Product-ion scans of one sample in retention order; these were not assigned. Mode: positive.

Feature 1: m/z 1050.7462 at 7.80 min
strong (>30%): 104.107 184.073 522.355 529.399
medium (5-30%): 504.345 511.388
weak (<5%): 125.000 258.110

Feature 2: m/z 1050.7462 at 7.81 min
strong (>30%): 522.312 529.349
medium (5-30%): 504.304 511.352 536.399 543.414 625.374 632.529
weak (<5%): 523.237 528.520

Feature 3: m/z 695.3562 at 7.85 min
strong (>30%): 184.127
medium (5-30%): 185.089 359.240 369.211 421.308 475.325 507.370 511.325 544.505 550.505 552.462 555.345 605.329 625.426 635.419 637.360 651.283 662.422 663.330 677.444 678.446 686.172

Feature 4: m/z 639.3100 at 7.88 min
strong (>30%): 583.248
medium (5-30%): 394.089 395.091 526.183 527.186 582.245 639.311
weak (<5%): 337.024 338.027 339.027 393.086 525.179

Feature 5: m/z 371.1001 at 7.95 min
strong (>30%): 266.999 285.009 355.069
medium (5-30%): 149.045 281.051 299.061
weak (<5%): 91.057 268.978 339.038

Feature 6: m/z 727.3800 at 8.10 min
strong (>30%): 613.268 669.331 670.334
medium (5-30%): 369.182 557.206 614.272 727.384
weak (<5%): 370.186 671.340

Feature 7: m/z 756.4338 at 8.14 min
strong (>30%): 369.182 613.268 669.331
medium (5-30%): 98.921 102.041 128.020 175.109 267.893 283.706 320.397 331.059 362.268 557.193
weak (<5%): 247.097 448.443

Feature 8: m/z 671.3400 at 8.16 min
strong (>30%): 369.182 370.185 371.188 558.209 559.212 614.272 615.275 671.338
medium (5-30%): 181.026 245.094 283.109 284.112 313.120 314.123 315.125 557.205 613.267
weak (<5%): 182.029 189.031 227.046 246.097 384.201

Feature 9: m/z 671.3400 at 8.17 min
strong (>30%): 614.281 615.162
medium (5-30%): 369.136 370.130 558.179 559.155 613.434
weak (<5%): 371.139 557.153

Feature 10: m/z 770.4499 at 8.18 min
strong (>30%): 669.257
medium (5-30%): 670.337
weak (<5%): 671.474 685.220

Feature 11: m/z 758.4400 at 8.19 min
strong (>30%): 670.261 671.273
medium (5-30%): 669.308

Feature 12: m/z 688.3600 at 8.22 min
strong (>30%): 184.073
medium (5-30%): 136.010 139.044 196.964 205.914 281.763 349.093 387.208 481.767 596.723 636.615

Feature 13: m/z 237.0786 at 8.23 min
strong (>30%): 104.099 179.195 219.172
medium (5-30%): 89.003 95.089 109.110 151.101 152.904 159.029 171.118 172.097 220.172
weak (<5%): 122.928 160.100 223.185

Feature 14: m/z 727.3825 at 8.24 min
strong (>30%): 613.269 669.332
medium (5-30%): 100.984 221.273 267.284 270.115 369.183 452.224 524.474 557.206 727.372
weak (<5%): 99.920 110.008 159.995

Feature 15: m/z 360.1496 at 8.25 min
strong (>30%): 283.204 311.234 343.181
medium (5-30%): 119.067 237.254 284.306 319.737 330.277
weak (<5%): 279.058 323.796

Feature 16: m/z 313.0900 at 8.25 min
strong (>30%): 209.029 224.027 225.042 226.043 227.039 241.038 242.038 243.034
medium (5-30%): 107.052 207.032 208.032 211.007 223.027
weak (<5%): 91.038 109.049 163.061 181.026 210.012 226.003 227.007 228.024 229.018

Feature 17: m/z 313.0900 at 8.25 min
strong (>30%): 206.986 209.030 223.904 224.941 242.961
medium (5-30%): 90.988 151.020 207.962 211.005 222.964 225.951 226.953 241.044 242.018 257.074 281.191
weak (<5%): 83.058 88.970 168.875 180.935 210.090 239.019

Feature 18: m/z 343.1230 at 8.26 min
strong (>30%): 223.021 285.083 301.066 325.278
medium (5-30%): 135.165 155.168 225.119 239.019 240.259 241.034 243.082 254.246 255.100 257.791 262.822 282.206 282.999 295.165 300.199 307.192 308.170 315.339

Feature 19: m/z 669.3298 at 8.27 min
strong (>30%): 369.182 557.206 613.268 669.331
medium (5-30%): 181.026 245.094 283.109 313.120
weak (<5%): 189.031 227.047 339.172 353.187 383.198 501.145

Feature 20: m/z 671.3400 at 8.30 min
strong (>30%): 369.182 370.186 371.188 558.210 559.212 614.272 615.275 671.339
medium (5-30%): 181.026 182.029 245.094 283.109 284.113 313.120 314.123 315.125 557.208 613.268
weak (<5%): 189.031 227.047 246.097 384.203

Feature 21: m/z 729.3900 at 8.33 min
strong (>30%): 670.290 671.298
weak (<5%): 669.321

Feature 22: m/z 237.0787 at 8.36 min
strong (>30%): 219.154
medium (5-30%): 99.107 104.105 105.093 107.088 179.086 195.114 195.982 223.174
weak (<5%): 112.990 177.103 191.146

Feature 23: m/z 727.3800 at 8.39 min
strong (>30%): 669.331 727.383
medium (5-30%): 369.184 613.268
weak (<5%): 215.802 250.024 250.729 263.979 313.826 375.869 616.646

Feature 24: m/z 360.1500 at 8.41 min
strong (>30%): 300.858 342.227 343.126 344.046
medium (5-30%): 169.050 187.187 224.071 283.040 286.250 288.167 297.179 300.045 302.189 311.141 312.043 313.193 315.114 329.249
weak (<5%): 97.112 126.979 238.727 314.234

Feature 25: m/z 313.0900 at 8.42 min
strong (>30%): 209.029 225.026 225.040 227.039 243.034
medium (5-30%): 107.052 207.032 208.033 211.008 223.027 224.026 226.043 230.141 241.037 242.037 271.166
weak (<5%): 91.038 109.049 135.933 166.094 216.839 224.792

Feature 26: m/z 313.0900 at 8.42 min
strong (>30%): 206.936 208.990 225.106 281.170 295.200
medium (5-30%): 89.112 91.025 211.264 213.243 223.049 226.026 226.954 239.152 243.074 253.126 254.066 255.102 257.145 267.037 271.057 272.249 299.206

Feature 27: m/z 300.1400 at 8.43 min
strong (>30%): 282.235 283.248
medium (5-30%): 167.966 180.943 240.249 272.273
weak (<5%): 140.999 163.107 171.009 197.126 264.280 268.961 284.099

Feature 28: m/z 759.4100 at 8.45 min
strong (>30%): 401.208 701.357
medium (5-30%): 241.063 245.093
weak (<5%): 184.073 301.156 371.198 645.293

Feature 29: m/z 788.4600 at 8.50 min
strong (>30%): 401.208 701.358
medium (5-30%): 241.062 245.094
weak (<5%): 184.073 189.031 301.154 371.197 645.299

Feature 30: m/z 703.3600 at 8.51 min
strong (>30%): 241.062 245.094 246.097 401.209 402.212 403.214
medium (5-30%): 189.031 190.034 242.066 247.099
weak (<5%): 101.059 191.035 243.068 301.156 302.159

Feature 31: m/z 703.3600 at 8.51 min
strong (>30%): 401.315 402.184
medium (5-30%): 403.127 646.274
weak (<5%): 188.965 241.062 245.081 246.100 371.188 372.204

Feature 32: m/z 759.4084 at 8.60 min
strong (>30%): 401.208
medium (5-30%): 241.062 245.093 701.358
weak (<5%): 189.031 301.155 371.198

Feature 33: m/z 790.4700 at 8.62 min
strong (>30%): 702.368 703.298
medium (5-30%): 701.403
weak (<5%): 700.745 705.191 773.564

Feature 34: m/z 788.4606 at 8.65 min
strong (>30%): 401.208
medium (5-30%): 241.063 245.093 701.358
weak (<5%): 167.865 184.072 189.031 387.082 654.906 666.414 712.002

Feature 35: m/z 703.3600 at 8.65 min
strong (>30%): 245.094 401.208 402.211 403.214
medium (5-30%): 189.031 190.034 241.062 242.066 246.097 247.099
weak (<5%): 243.067 301.155 703.366

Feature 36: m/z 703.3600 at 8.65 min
strong (>30%): 401.228 402.200 403.192
weak (<5%): 188.999 241.032 245.043 246.106 371.207 372.192 646.283 647.267

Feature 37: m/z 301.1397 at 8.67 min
strong (>30%): 301.143
weak (<5%): 240.232 245.079

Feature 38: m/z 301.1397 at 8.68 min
strong (>30%): 240.279
medium (5-30%): 123.029 189.022 213.210 245.105 283.192
weak (<5%): 95.008 112.960 137.111 151.008 164.017 165.130 173.189 177.115 181.062 191.052 201.176 205.166 259.052 269.178 284.272

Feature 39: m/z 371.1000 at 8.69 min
strong (>30%): 266.999 285.009 355.069
medium (5-30%): 108.095 149.044 241.062 281.050 299.061
weak (<5%): 268.979 313.165 339.039

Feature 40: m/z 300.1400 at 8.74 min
strong (>30%): 240.243 272.309 282.224 283.140
medium (5-30%): 88.116 111.070 119.109 132.837 139.008 155.904 214.010 218.224 219.029 221.095 239.094 254.265 259.019 281.302
weak (<5%): 121.034 129.002 168.166 200.214

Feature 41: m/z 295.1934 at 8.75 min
strong (>30%): 263.210 277.153
medium (5-30%): 123.045 139.098 179.088 181.112 191.204 197.227 206.999 209.071 211.185 235.212 237.128 241.151 245.105 249.122 251.203 253.053 259.231 276.113 278.214
weak (<5%): 199.125

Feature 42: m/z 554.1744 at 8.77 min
strong (>30%): 296.172 297.120 313.135 469.073 535.596 536.343 537.299
medium (5-30%): 295.208 298.103 314.097 370.984 422.264 468.409 478.044 493.303 494.339 495.225 496.233 511.421 518.281 519.449 524.506

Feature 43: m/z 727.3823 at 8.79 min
strong (>30%): 669.294
medium (5-30%): 541.321 599.321 642.172 653.743 682.600 689.508 692.313
weak (<5%): 337.142 431.332 438.221 441.338 479.318 509.110 641.540 667.340 670.141 709.511 712.097 718.895

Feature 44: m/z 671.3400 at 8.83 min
strong (>30%): 369.182 370.185 371.188 558.209 559.212 614.272 615.274 671.338
medium (5-30%): 181.026 182.029 245.093 283.109 284.112 313.120 314.123 315.125 557.207 613.267
weak (<5%): 189.031 246.097 285.114 384.201

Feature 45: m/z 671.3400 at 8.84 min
strong (>30%): 614.250 615.142
medium (5-30%): 369.115 370.096 558.118 613.273
weak (<5%): 371.099 557.139 559.120

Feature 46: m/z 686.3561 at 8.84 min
strong (>30%): 668.967 669.605
medium (5-30%): 184.133 351.266 363.335 367.403 431.104 438.001 439.242 459.296 478.427 492.743 513.615 551.226 556.490 596.538 601.275 611.494 612.339 626.394 627.351 652.434

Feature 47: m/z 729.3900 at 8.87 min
strong (>30%): 670.341
medium (5-30%): 365.318 613.264 614.233 635.439 644.480 669.430 671.411 693.333 694.501 697.429
weak (<5%): 279.020 283.221 371.073 421.181 433.299 545.652 559.307 650.997 663.438 680.679 711.616

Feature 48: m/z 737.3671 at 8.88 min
strong (>30%): 369.182 557.207 613.269 669.331
medium (5-30%): 181.026 184.074 283.108 313.120 546.261
weak (<5%): 125.977 189.031 227.014 245.092 274.017 339.171 353.187 383.194 442.067 452.098 489.097 501.144 688.276

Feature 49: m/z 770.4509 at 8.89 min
strong (>30%): 102.127
weak (<5%): 677.267

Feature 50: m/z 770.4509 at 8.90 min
strong (>30%): 669.355 685.385 707.182 711.428 752.436 756.661
medium (5-30%): 582.334 601.414 607.266 671.384 677.282 684.536 688.719 694.408 697.393 708.242 709.776 712.577 725.622 751.501 753.392 758.433

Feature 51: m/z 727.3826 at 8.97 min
strong (>30%): 669.270
medium (5-30%): 453.046 642.371 698.397
weak (<5%): 281.066 313.319 319.123 321.105 345.144 461.254 469.651 537.633 663.232 691.214

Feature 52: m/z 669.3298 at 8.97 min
strong (>30%): 369.182 557.205 613.268 669.331
medium (5-30%): 181.026 245.093 283.109 313.119
weak (<5%): 189.031 195.041 227.046 339.171 353.188 383.197 501.143

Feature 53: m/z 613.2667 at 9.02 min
strong (>30%): 313.120 557.206 613.268
medium (5-30%): 181.026 195.042 227.047 245.094 283.109 369.182 501.143
weak (<5%): 189.031 239.047 257.057 297.125 327.135

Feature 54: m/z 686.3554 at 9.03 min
strong (>30%): 104.107 184.074 278.266 487.279 601.161
medium (5-30%): 197.855 262.029 273.824 295.029 318.875 338.990 384.863 435.745 600.484 630.972 670.356

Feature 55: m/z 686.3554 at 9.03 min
strong (>30%): 546.305 669.370
medium (5-30%): 547.257 626.458 627.317 648.310 668.549
weak (<5%): 177.040 184.032 368.135 429.161 430.991 496.991 514.314 602.050 604.306 614.521 625.635 628.352 650.796 654.536

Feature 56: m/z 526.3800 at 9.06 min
strong (>30%): 104.107 184.073 185.077 526.377
medium (5-30%): 105.110 186.077 508.365
weak (<5%): 343.311

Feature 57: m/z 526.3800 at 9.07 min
strong (>30%): 507.331 508.297
medium (5-30%): 183.981 184.993 185.980
weak (<5%): 506.317

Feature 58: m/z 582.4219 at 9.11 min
strong (>30%): 283.262
medium (5-30%): 104.107 215.145 322.374 352.019 374.252 410.214 478.507 482.426 554.687 554.737

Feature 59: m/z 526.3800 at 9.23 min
strong (>30%): 104.107 184.073 185.077 526.376
medium (5-30%): 105.110 186.078 508.366

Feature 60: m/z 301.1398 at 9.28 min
strong (>30%): 240.248
medium (5-30%): 201.130 245.033 283.011 284.069
weak (<5%): 123.021 139.094 155.074 158.896 164.994 213.163 217.148 241.021 243.167 252.094 255.238 259.024 269.207

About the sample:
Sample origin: Homo sapiens
MS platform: LTQ Velos ETD
Material: blood plasma
Method: LC-MS/MS lipidomics, positive mode
Clinical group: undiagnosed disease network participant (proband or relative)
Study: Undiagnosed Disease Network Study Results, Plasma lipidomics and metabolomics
